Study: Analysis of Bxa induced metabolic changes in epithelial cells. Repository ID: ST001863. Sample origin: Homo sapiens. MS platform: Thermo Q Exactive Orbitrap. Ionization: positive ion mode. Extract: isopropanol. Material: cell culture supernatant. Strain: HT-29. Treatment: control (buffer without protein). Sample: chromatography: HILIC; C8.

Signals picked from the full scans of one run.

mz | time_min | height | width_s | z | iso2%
200.103 | 8.47 | 5.4e5 | 2 | 1 | -
184.060 | 8.47 | 4.0e5 | 3 | 1 | -
219.111 | 8.47 | 3.3e5 | 5 | 1 | 11
130.050 | 8.48 | 1.3e6 | 1 | 1 | -
240.095 | 8.49 | 1.9e7 | 3 | 1 | 1
256.069 | 8.49 | 6.9e6 | 5 | - | -
176.103 | 8.49 | 3.5e5 | 3 | - | -
170.081 | 8.49 | 2.9e5 | 2 | - | -
258.068 | 8.50 | 5.0e5 | 5 | 1 | -
479.184 | 8.51 | 4.3e5 | 6 | 1 | -
501.166 | 8.53 | 8.5e5 | 2 | 1 | 2
262.078 | 8.53 | 3.9e5 | 4 | 1 | -
620.710 | 8.53 | 3.0e5 | 2 | 2 | -
740.254 | 8.53 | 2.2e5 | 2 | 1 | 4
104.107 | 8.53 | 9.6e5 | 4 | - | -
118.086 | 8.55 | 3.0e5 | 3 | - | -
104.107 | 8.58 | 8.2e5 | 1 | - | -
118.086 | 8.58 | 3.4e5 | 4 | - | -
288.290 | 8.58 | 3.2e5 | 35 | - | -
132.102 | 8.58 | 2.3e5 | 32 | - | -
196.170 | 8.58 | 2.2e5 | 5 | - | -
170.081 | 8.59 | 6.5e5 | 6 | 1 | 1
104.107 | 8.59 | 8.0e5 | 2 | - | -
198.185 | 8.61 | 3.1e5 | 48 | - | -
104.107 | 8.62 | 6.4e5 | 3 | - | -
184.986 | 8.63 | 3.3e5 | 10 | 1 | 40
118.086 | 8.63 | 2.9e5 | 2 | - | -
139.988 | 8.63 | 2.1e5 | 7 | - | -
104.107 | 8.65 | 4.7e5 | 2 | - | -
204.123 | 8.67 | 4.6e6 | 4 | 1 | 1
146.118 | 8.68 | 1.3e6 | 4 | 1 | -
118.086 | 8.69 | 2.6e5 | 7 | - | -
129.066 | 8.70 | 6.8e5 | 2 | 1 | -
128.019 | 8.71 | 8.7e5 | 1 | - | -
110.009 | 8.72 | 1.6e6 | 2 | - | -
156.102 | 8.72 | 3.5e5 | 4 | 1 | -
151.035 | 8.74 | 2.7e6 | 3 | 1 | 15
123.040 | 8.74 | 2.2e5 | 8 | 1 | 11
128.019 | 8.75 | 2.5e6 | 2 | 1 | 15
110.009 | 8.75 | 2.0e6 | 3 | 1 | 14
223.989 | 8.75 | 9.8e5 | 2 | 1 | 26
242.000 | 8.75 | 1.2e6 | 6 | 1 | 30
265.016 | 8.75 | 8.3e5 | 6 | 1 | 30
337.970 | 8.75 | 3.6e5 | 5 | 1 | 41
151.035 | 8.76 | 2.7e6 | 6 | 1 | 1
128.019 | 8.76 | 2.5e6 | 5 | - | -
110.009 | 8.81 | 1.4e6 | 4 | - | -
130.017 | 8.82 | 2.3e5 | 2 | - | -
196.170 | 8.83 | 2.2e5 | 2 | - | -
130.017 | 8.84 | 2.2e5 | 4 | - | -
128.019 | 8.86 | 1.1e6 | 4 | - | -
125.986 | 8.86 | 2.9e5 | 1 | - | -
196.170 | 8.86 | 2.2e5 | 4 | - | -
110.009 | 8.87 | 6.5e5 | 2 | - | -
162.112 | 8.90 | 6.1e6 | 3 | 1 | 1
141.066 | 8.90 | 3.5e5 | 4 | 1 | -
143.997 | 8.90 | 2.9e5 | 2 | - | -
163.116 | 8.91 | 4.9e5 | 6 | 1 | -
118.086 | 8.92 | 1.4e6 | 3 | - | -
125.986 | 8.92 | 2.0e6 | 3 | - | -
239.967 | 8.93 | 3.6e5 | 8 | 1 | 2
84.960 | 8.95 | 5.7e5 | 2 | - | -
84.960 | 8.96 | 5.9e5 | 2 | - | -
143.997 | 8.97 | 5.1e5 | 11 | 1 | -
214.918 | 8.97 | 2.6e5 | 4 | 1 | 2
167.013 | 8.98 | 4.3e5 | 22 | - | -
255.944 | 8.98 | 4.4e5 | 10 | - | -
125.986 | 8.99 | 2.4e6 | 7 | - | -
84.960 | 8.99 | 6.5e5 | 3 | - | -
196.170 | 8.99 | 2.1e5 | 2 | - | -
125.986 | 9.05 | 1.9e6 | 3 | - | -
140.068 | 9.05 | 2.1e5 | 2 | - | -
118.086 | 9.06 | 2.0e7 | 2 | 1 | -
257.147 | 9.08 | 6.4e5 | 3 | 1 | -
140.068 | 9.08 | 4.4e5 | 4 | 1 | -
118.086 | 9.09 | 2.0e7 | 2 | 1 | -
125.986 | 9.10 | 1.5e6 | 2 | - | -
118.086 | 9.12 | 9.8e6 | 3 | 1 | -
196.170 | 9.14 | 2.2e5 | 5 | - | -
125.986 | 9.14 | 1.6e6 | 3 | - | -
84.960 | 9.15 | 3.9e5 | 3 | - | -
229.118 | 9.15 | 2.7e5 | 5 | 1 | -
84.960 | 9.16 | 4.2e5 | 8 | - | -
125.986 | 9.18 | 1.5e6 | 8 | - | -
143.997 | 9.18 | 3.4e5 | 2 | - | -
118.086 | 9.19 | 1.7e6 | 7 | - | -
198.185 | 9.19 | 3.4e5 | 13 | - | -
170.081 | 9.20 | 3.8e5 | 11 | - | -
196.170 | 9.20 | 2.4e5 | 3 | - | -
143.997 | 9.22 | 3.0e5 | 2 | - | -
241.031 | 9.23 | 1.0e6 | 6 | 1 | 1
196.170 | 9.24 | 2.4e5 | 1 | - | -
143.997 | 9.26 | 2.6e5 | 3 | - | -
263.146 | 9.27 | 1.9e6 | 3 | 1 | 1
292.198 | 9.27 | 7.1e5 | 9 | 1 | -
176.116 | 9.28 | 2.0e5 | 4 | - | -
197.101 | 9.32 | 4.1e5 | 4 | 1 | -
175.119 | 9.32 | 2.6e7 | 7 | 1 | -
349.231 | 9.32 | 2.0e6 | 5 | 1 | 1
259.072 | 9.32 | 5.2e5 | 6 | 1 | 1
371.213 | 9.32 | 4.5e5 | 5 | 1 | -
144.102 | 9.34 | 2.8e5 | 4 | 1 | -
198.185 | 9.36 | 2.3e5 | 3 | - | -
189.135 | 9.37 | 3.1e5 | 5 | 1 | -
156.077 | 9.40 | 2.8e6 | 2 | - | -
158.117 | 9.40 | 9.7e5 | 4 | 1 | -
110.071 | 9.40 | 3.1e5 | 1 | - | -
125.986 | 9.41 | 5.8e5 | 2 | - | -
110.071 | 9.43 | 4.8e5 | 2 | - | -
118.086 | 9.44 | 4.8e5 | 2 | - | -
110.071 | 9.47 | 5.6e5 | 3 | - | -
178.059 | 9.48 | 3.6e5 | 4 | - | -
198.185 | 9.48 | 2.8e5 | 8 | - | -
175.119 | 9.50 | 5.9e6 | 10 | - | -
229.155 | 9.50 | 6.2e5 | 4 | 1 | -
147.113 | 9.50 | 2.2e6 | 1 | 1 | -
156.077 | 9.51 | 5.3e6 | 14 | 1 | -
110.071 | 9.51 | 6.2e5 | 5 | 1 | -
116.071 | 9.51 | 3.3e5 | 7 | 1 | -
133.097 | 9.51 | 3.1e5 | 4 | 1 | -
178.059 | 9.51 | 5.0e5 | 10 | 1 | -
129.102 | 9.51 | 2.5e5 | 1 | - | -
130.086 | 9.52 | 9.6e6 | 3 | 1 | -
231.065 | 9.54 | 4.2e5 | 8 | - | -
84.081 | 9.54 | 1.7e6 | 1 | 1 | -
147.113 | 9.55 | 2.1e7 | 4 | 1 | -
130.086 | 9.55 | 1.1e7 | 4 | 1 | -
84.081 | 9.55 | 1.8e6 | 1 | 1 | -
169.095 | 9.55 | 7.4e5 | 6 | 1 | -
477.271 | 9.55 | 5.1e5 | 4 | 1 | -
129.102 | 9.55 | 5.6e5 | 4 | 1 | -
499.253 | 9.56 | 3.8e5 | 4 | 1 | 4
84.081 | 9.56 | 1.9e6 | 4 | - | -
488.262 | 9.56 | 2.0e5 | 4 | 2 | -
205.155 | 9.58 | 3.3e5 | 2 | - | -
131.090 | 9.60 | 4.1e5 | 2 | - | -
110.071 | 9.60 | 3.7e5 | 8 | - | -
144.102 | 9.61 | 2.5e5 | 4 | 1 | -
205.155 | 9.61 | 4.7e5 | 4 | 1 | -
130.086 | 9.63 | 4.2e6 | 3 | - | -
147.113 | 9.65 | 5.9e6 | 3 | - | -
196.170 | 9.66 | 2.1e5 | 5 | - | -
175.119 | 9.67 | 3.2e6 | 5 | - | -
196.170 | 9.72 | 2.3e5 | 3 | - | -
170.081 | 9.72 | 2.0e5 | 10 | 1 | -
125.986 | 9.73 | 4.4e5 | 6 | - | -
198.185 | 9.73 | 3.1e5 | 20 | - | -
122.071 | 9.75 | 6.4e5 | 1 | - | -
144.048 | 9.77 | 8.5e5 | 2 | 1 | -
122.071 | 9.78 | 1.9e6 | 2 | 1 | -
122.071 | 9.82 | 4.9e6 | 1 | 1 | -
144.048 | 9.82 | 2.1e6 | 4 | 1 | -
123.075 | 9.82 | 3.0e5 | 2 | 1 | -
265.112 | 9.83 | 4.5e7 | 5 | 1 | 5
122.071 | 9.84 | 4.7e6 | 4 | 1 | -
147.113 | 9.84 | 2.6e5 | 7 | - | -
198.185 | 9.84 | 2.5e5 | 2 | - | -
196.170 | 9.90 | 2.1e5 | 3 | - | -
175.119 | 9.90 | 3.1e5 | 6 | - | -
203.150 | 9.93 | 2.0e6 | 5 | 1 | -
156.077 | 9.95 | 2.6e5 | 12 | - | -
175.119 | 9.96 | 3.6e5 | 2 | - | -
227.114 | 9.96 | 3.2e5 | 5 | 1 | 1
196.170 | 9.97 | 2.3e5 | 4 | - | -
175.119 | 9.98 | 3.8e5 | 3 | - | -
464.300 | 10.00 | 2.0e5 | 6 | 3 | -
118.086 | 10.01 | 3.3e5 | 43 | - | -
175.119 | 10.02 | 2.8e5 | 2 | - | -
196.170 | 10.02 | 2.5e5 | 3 | - | -
170.081 | 10.05 | 2.2e5 | 32 | - | -
125.986 | 10.05 | 3.7e5 | 6 | - | -
196.170 | 10.08 | 2.6e5 | 3 | - | -
170.092 | 10.16 | 3.6e5 | 17 | - | -
478.975 | 10.19 | 2.4e5 | 6 | 3 | -
198.185 | 10.20 | 3.6e5 | 7 | - | -
196.170 | 10.22 | 2.6e5 | 9 | - | -
125.986 | 10.23 | 3.4e5 | 2 | - | -
125.986 | 10.26 | 3.1e5 | 9 | - | -
196.170 | 10.27 | 2.6e5 | 5 | - | -
170.092 | 10.34 | 2.2e5 | 3 | - | -
229.155 | 10.35 | 2.8e5 | 5 | 1 | -
357.161 | 10.36 | 2.6e5 | 9 | 2 | -
175.119 | 10.37 | 3.6e5 | 19 | 1 | -
600.284 | 10.38 | 3.5e6 | 15 | 1 | 5
291.640 | 10.39 | 2.6e6 | 17 | 2 | -
300.646 | 10.40 | 3.1e6 | 16 | 2 | -
582.273 | 10.40 | 1.8e6 | 15 | 1 | 4
196.170 | 10.41 | 2.1e5 | 1 | - | -
175.144 | 10.42 | 4.1e5 | 2 | - | -
196.170 | 10.44 | 2.3e5 | 3 | - | -
175.144 | 10.45 | 5.7e5 | 3 | 1 | -
125.986 | 10.48 | 2.5e5 | 6 | - | -
196.170 | 10.49 | 2.1e5 | 2 | - | -
196.170 | 10.51 | 2.2e5 | 5 | - | -
343.145 | 10.55 | 7.4e5 | 20 | 1 | -
508.326 | 10.55 | 2.0e5 | 7 | - | -
343.647 | 10.56 | 2.1e5 | 15 | 1 | -
258.110 | 10.58 | 2.8e6 | 4 | 1 | 1
280.092 | 10.58 | 1.2e6 | 4 | 1 | 1
196.170 | 10.62 | 2.2e5 | 3 | - | -
